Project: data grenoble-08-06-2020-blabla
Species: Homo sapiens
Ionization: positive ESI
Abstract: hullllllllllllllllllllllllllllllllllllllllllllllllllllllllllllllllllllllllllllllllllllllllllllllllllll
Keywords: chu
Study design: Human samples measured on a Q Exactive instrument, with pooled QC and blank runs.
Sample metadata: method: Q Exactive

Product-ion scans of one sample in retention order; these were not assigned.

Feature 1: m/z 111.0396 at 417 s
88.0048 100
97.0100 86
87.0047 37
99.0141 13
83.0610 9
68.0503 8
78.9994 6
106.0153 6
100.0120 5
82.0531 5
96.0098 4
77.9995 3
89.0024 3

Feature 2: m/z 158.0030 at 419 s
125.0027 100
97.0081 43
106.9923 24
148.0184 14
78.9976 12
112.1124 6
130.0080 5
120.0239 5

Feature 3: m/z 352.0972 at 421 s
269.0599 100
329.0812 82
287.0704 45
311.0703 39
225.0703 28
243.0810 27
285.0914 14
352.0980 11
137.0963 7
329.1201 5
81.0707 4
267.0804 4
72.0815 4
77.0423 4
119.0857 3

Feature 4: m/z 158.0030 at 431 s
125.0027 100
97.0081 44
106.9923 25
148.0185 13
78.9977 12
112.1124 5
120.0238 5
130.0080 5

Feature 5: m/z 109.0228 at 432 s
87.0046 100
86.0070 93
95.0122 15
96.0098 14
67.0550 12
98.0139 10
77.9994 9
77.0016 9
74.9983 7
81.0706 5
109.0228 4
70.9426 3

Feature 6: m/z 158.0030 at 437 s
125.0027 100
97.0081 44
106.9923 26
148.0185 14
78.9977 12
130.0081 5
112.1123 5
120.0237 4
55.9352 3

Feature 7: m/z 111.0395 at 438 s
88.0048 100
97.0100 86
87.0047 47
99.0138 13
96.0098 8
83.0610 5
78.9994 5
106.0152 5
77.9992 4
89.0025 4

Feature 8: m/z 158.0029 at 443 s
125.0027 100
97.0081 40
106.9923 25
148.0184 14
78.9976 11
112.1123 5
120.0239 5
130.0080 5
55.9352 3

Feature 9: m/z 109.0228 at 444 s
86.0070 100
87.0046 46
95.0122 12
98.0139 10
77.0016 8
96.0098 7
77.9994 5
67.0549 4
109.0228 4
74.9982 4

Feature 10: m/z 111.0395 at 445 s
88.0048 100
97.0101 85
87.0047 64
99.0143 13
96.0097 8
106.0153 6
83.0609 4
68.0503 4
100.0115 4
78.9995 3
89.0027 3

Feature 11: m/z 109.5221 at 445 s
87.0047 100
96.0099 14
77.9994 8
86.0070 7

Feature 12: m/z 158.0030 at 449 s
125.0027 100
97.0081 45
106.9923 25
148.0185 13
78.9977 11
130.0081 6
120.0240 5
112.1125 4
55.9352 3

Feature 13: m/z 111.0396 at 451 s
88.0048 100
97.0100 79
87.0047 55
99.0141 11
96.0097 9
106.0153 9
83.0609 5
89.0024 5
100.0118 4
77.9995 4
98.0074 4
72.9378 3

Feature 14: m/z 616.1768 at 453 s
616.1765 100
557.1632 45
498.1500 36
497.1415 12
483.1264 5

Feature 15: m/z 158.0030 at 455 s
125.0027 100
97.0081 45
106.9923 27
148.0184 15
78.9977 11
130.0080 5
112.1123 5
120.0239 5
55.9352 3

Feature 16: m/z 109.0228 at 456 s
86.0070 100
87.0046 56
95.0121 14
98.0140 14
77.0017 8
96.0098 8
74.9983 6
109.0227 6
67.0551 4
77.9994 4

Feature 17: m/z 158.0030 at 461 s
125.0027 100
97.0081 43
106.9923 26
148.0184 14
78.9977 12
112.1124 6
120.0238 5
130.0080 5

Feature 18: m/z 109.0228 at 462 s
86.0070 100
87.0046 49
95.0122 12
77.0017 9
98.0138 9
96.0098 7
77.9994 5
109.0230 5
74.9982 4
67.0551 4

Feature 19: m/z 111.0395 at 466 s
88.0048 100
97.0100 78
87.0046 70
99.0142 16
96.0098 9
77.9996 6
106.0148 6
78.9996 3

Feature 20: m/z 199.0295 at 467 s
125.0027 100
158.0028 47
106.9923 44
176.0134 35
97.0081 23
74.0971 20
78.9976 11
158.1540 11
128.9510 10
148.0185 10
146.9613 8
55.9352 7
100.0762 4
158.9613 4
130.0082 4
135.9456 4
153.9560 3
176.9717 3

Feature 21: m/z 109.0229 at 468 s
86.0070 100
87.0047 59
95.0122 14
98.0139 9
77.0018 8
96.0099 8
77.9995 6
74.9983 4
109.0228 3

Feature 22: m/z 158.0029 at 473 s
125.0027 100
97.0081 48
106.9923 30
148.0185 14
78.9977 14
130.0079 5
112.1124 5
120.0238 5
55.9353 4
102.0918 3
112.0759 3

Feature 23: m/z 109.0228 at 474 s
86.0070 100
87.0046 44
95.0121 15
77.0017 9
98.0139 9
96.0098 7
109.0227 4
77.9995 4
74.9983 4

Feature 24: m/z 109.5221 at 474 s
87.0046 100
96.0098 12
77.9993 8
86.0070 8

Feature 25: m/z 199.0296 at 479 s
125.0027 100
158.0029 40
106.9923 37
176.0134 35
97.0081 22
74.0972 19
148.0185 11
146.9613 11
128.9510 10
78.9977 8
55.9352 7
130.0079 6
100.0763 5
158.9614 5
153.9560 4
135.9454 4
199.0289 3
176.9714 3

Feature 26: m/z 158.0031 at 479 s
125.0027 100
97.0081 42
106.9923 28
148.0184 16
78.9977 11
112.1123 6
130.0081 5
120.0239 5
112.0759 3
55.9352 3

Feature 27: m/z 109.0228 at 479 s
86.0070 100
87.0046 48
95.0122 14
77.0016 8
98.0139 7
96.0097 6
109.0227 5
77.9993 4
74.9983 3

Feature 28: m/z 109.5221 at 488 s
87.0046 100
96.0098 12
77.9993 8
86.0070 6

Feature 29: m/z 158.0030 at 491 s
125.0027 100
97.0081 43
106.9923 25
148.0184 15
78.9977 12
112.1124 6
130.0081 5
120.0238 5
55.9352 3

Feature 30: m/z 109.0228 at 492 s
86.0070 100
87.0046 39
95.0122 12
98.0139 10
77.0017 9
109.0227 5
96.0099 5
74.9983 3

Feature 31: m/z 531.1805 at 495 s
490.1533 100
365.0942 55
268.0052 14
309.0318 13
192.0805 10
335.0837 6
419.1415 6
297.0318 5
349.0623 5
508.1647 5
279.0211 5
286.0153 4
307.0522 4
291.0205 4
178.0780 4
281.0371 4
51.9409 3
282.0198 3

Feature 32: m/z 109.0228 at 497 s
86.0070 100
87.0046 52
95.0121 13
98.0139 8
77.0017 8
96.0098 7
74.9983 5
77.9993 5
109.0228 3

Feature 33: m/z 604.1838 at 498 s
563.1569 100
401.1411 32
517.1519 17
604.1840 15
499.1420 13
305.0468 8
413.1401 7
429.1362 6
341.1209 6
81.0705 5
535.1613 5
67.0549 5
373.1096 5
95.0859 4
441.1351 4
359.1293 4
263.0368 4
277.0166 4

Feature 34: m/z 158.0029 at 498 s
125.0027 100
97.0081 43
106.9923 26
148.0184 15
78.9977 10
120.0238 6
130.0079 5
112.1124 5
55.9352 4

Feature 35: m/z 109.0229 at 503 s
86.0070 100
87.0046 60
95.0122 12
96.0098 10
77.0016 8
98.0140 7
77.9994 4
109.0227 3

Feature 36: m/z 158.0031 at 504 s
125.0028 100
97.0081 49
106.9923 26
148.0185 16
78.9977 12
112.1124 6
130.0080 6
120.0239 6
55.9353 5

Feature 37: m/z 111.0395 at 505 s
88.0047 100
97.0100 74
87.0046 72
99.0139 16
96.0098 11
77.9994 6
106.0152 5
72.9380 5
89.0024 4
78.9998 3
90.0086 3

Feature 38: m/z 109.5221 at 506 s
87.0046 100
96.0098 13
77.9994 9
86.0069 5

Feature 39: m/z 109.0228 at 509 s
86.0070 100
87.0046 55
95.0122 12
77.0017 8
98.0139 7
96.0097 5
77.9995 4
74.9984 4
109.0227 4

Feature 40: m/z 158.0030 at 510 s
125.0027 100
97.0081 44
106.9923 27
148.0184 17
78.9977 11
112.1124 6
120.0239 6
130.0081 6
55.9352 4

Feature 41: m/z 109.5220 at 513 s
87.0046 100
96.0098 13
77.9993 8
86.0070 6

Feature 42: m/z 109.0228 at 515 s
86.0070 100
87.0046 40
95.0121 13
98.0138 8
77.0016 7
74.9983 6
96.0097 5
77.9994 4

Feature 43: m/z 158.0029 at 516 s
125.0026 100
97.0080 44
106.9922 27
148.0184 14
78.9976 11
130.0078 6
112.1123 6
120.0238 5
55.9352 4
158.0027 3

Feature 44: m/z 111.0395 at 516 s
88.0047 100
97.0099 76
87.0046 68
99.0140 19
96.0097 8
106.0151 7
68.0028 4
77.9996 4
72.9380 4
100.0116 3

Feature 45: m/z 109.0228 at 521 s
86.0070 100
87.0046 44
95.0122 11
77.0018 9
98.0139 8
96.0097 5
77.9994 4
74.9984 4
109.0226 4

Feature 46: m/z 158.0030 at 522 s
125.0027 100
97.0081 43
106.9923 27
148.0184 17
78.9977 12
130.0080 6
112.1124 6
120.0238 5
55.9352 3
112.0761 3

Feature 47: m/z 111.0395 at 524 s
88.0048 100
97.0100 81
87.0047 75
99.0142 21
96.0099 9
77.9994 7
106.0151 5
78.9995 4
90.0084 3
72.9378 3

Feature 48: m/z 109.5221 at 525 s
87.0046 100
96.0098 13
77.9994 8
86.0070 6

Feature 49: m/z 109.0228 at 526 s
86.0070 100
87.0046 48
95.0122 15
77.0016 9
96.0099 8
98.0137 7
74.9982 4
109.0227 4
77.9994 4

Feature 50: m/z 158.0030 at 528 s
125.0027 100
97.0081 46
106.9923 28
148.0185 17
78.9977 13
120.0239 6
112.1124 5
130.0082 5
55.9353 5

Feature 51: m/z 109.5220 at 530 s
87.0046 100
96.0098 14
77.9993 9
86.0070 7

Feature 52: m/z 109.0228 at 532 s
86.0070 100
87.0046 41
95.0122 15
77.0016 8
98.0137 8
96.0099 6
74.9983 4
109.0226 4

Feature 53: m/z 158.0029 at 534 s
125.0027 100
97.0081 43
106.9923 25
148.0184 15
78.9977 11
120.0239 6
130.0080 6
112.1124 6
55.9352 4
112.0759 3

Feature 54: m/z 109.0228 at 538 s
86.0069 100
87.0046 44
95.0122 15
77.0017 8
98.0139 7
96.0097 5
109.0226 5
74.9982 3

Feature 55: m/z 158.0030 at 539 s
125.0027 100
97.0081 47
106.9923 25
148.0184 17
78.9977 12
120.0238 7
130.0079 6
112.1123 6
55.9352 4

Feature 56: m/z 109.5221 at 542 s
87.0046 100
96.0097 13
77.9993 7
86.0069 6

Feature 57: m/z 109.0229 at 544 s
86.0070 100
87.0046 53
95.0122 14
98.0138 10
96.0098 8
77.0017 8
77.9994 5
109.0226 4
74.9984 4

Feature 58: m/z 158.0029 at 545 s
125.0027 100
97.0081 47
106.9923 25
148.0184 16
78.9977 13
130.0080 6
112.1123 6
120.0237 6
55.9352 5

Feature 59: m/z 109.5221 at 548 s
87.0046 100
96.0098 13
77.9993 8
86.0070 7

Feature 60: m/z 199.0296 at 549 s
125.0027 100
158.0028 43
106.9923 38
176.0134 37
97.0080 22
74.0972 18
128.9508 12
146.9613 11
78.9977 10
148.0185 10
158.9613 8
55.9352 8
130.0079 6
135.9454 5
100.0763 5
153.9562 4
176.9721 4
199.0290 3

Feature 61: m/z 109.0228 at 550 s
86.0070 100
87.0046 53
95.0122 14
98.0139 10
77.0018 7
96.0098 7
74.9981 4
77.9992 4
109.0225 4

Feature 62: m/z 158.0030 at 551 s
125.0027 100
97.0081 43
106.9923 27
148.0184 16
78.9977 11
112.1123 7
130.0080 6
120.0238 5
55.9353 4

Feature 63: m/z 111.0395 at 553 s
88.0047 100
97.0100 77
87.0046 70
99.0139 17
96.0097 10
77.9993 6
100.0117 5
106.0151 4
72.9377 4
78.9994 4

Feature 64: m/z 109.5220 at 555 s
87.0046 100
96.0098 13
77.9993 9
86.0070 6

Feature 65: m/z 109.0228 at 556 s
86.0069 100
87.0046 67
95.0121 14
98.0138 9
96.0097 9
77.0017 8
77.9994 5
74.9982 4
109.0225 4

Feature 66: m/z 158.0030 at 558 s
125.0027 100
97.0081 44
106.9923 26
148.0184 16
78.9977 12
130.0080 6
120.0238 6
112.1123 5
55.9352 5
112.0762 3

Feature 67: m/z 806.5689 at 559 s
184.0733 100
806.5673 65
86.0970 48
125.0000 27
60.0816 9
71.0736 5
146.9819 4
98.9844 3

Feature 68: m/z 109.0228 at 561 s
86.0070 100
87.0046 51
95.0122 13
77.0016 9
98.0139 8
96.0097 7
74.9983 5
77.9993 4
109.0225 4

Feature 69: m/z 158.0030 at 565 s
125.0027 100
97.0080 42
106.9923 26
148.0184 19
78.9976 11
130.0081 6
120.0238 6
112.1123 5
55.9352 4

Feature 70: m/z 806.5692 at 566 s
184.0733 100
806.5673 68
86.0970 44
124.9999 25
60.0816 9
71.0736 5
146.9816 5
104.1074 3

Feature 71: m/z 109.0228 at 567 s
86.0069 100
87.0046 59
95.0122 18
77.0016 9
98.0138 9
96.0097 6
74.9983 6
77.9993 5
109.0226 5

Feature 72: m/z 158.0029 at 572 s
125.0027 100
97.0081 46
106.9923 25
148.0185 16
78.9976 11
130.0080 6
112.1124 6
120.0239 6
55.9352 5
112.0758 3

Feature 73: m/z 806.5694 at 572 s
184.0733 100
806.5674 80
86.0970 45
124.9999 28
60.0816 9
71.0736 5
146.9817 4
98.9846 4
104.1076 3

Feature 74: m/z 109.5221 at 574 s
87.0046 100
96.0098 14
77.9993 9
86.0069 7
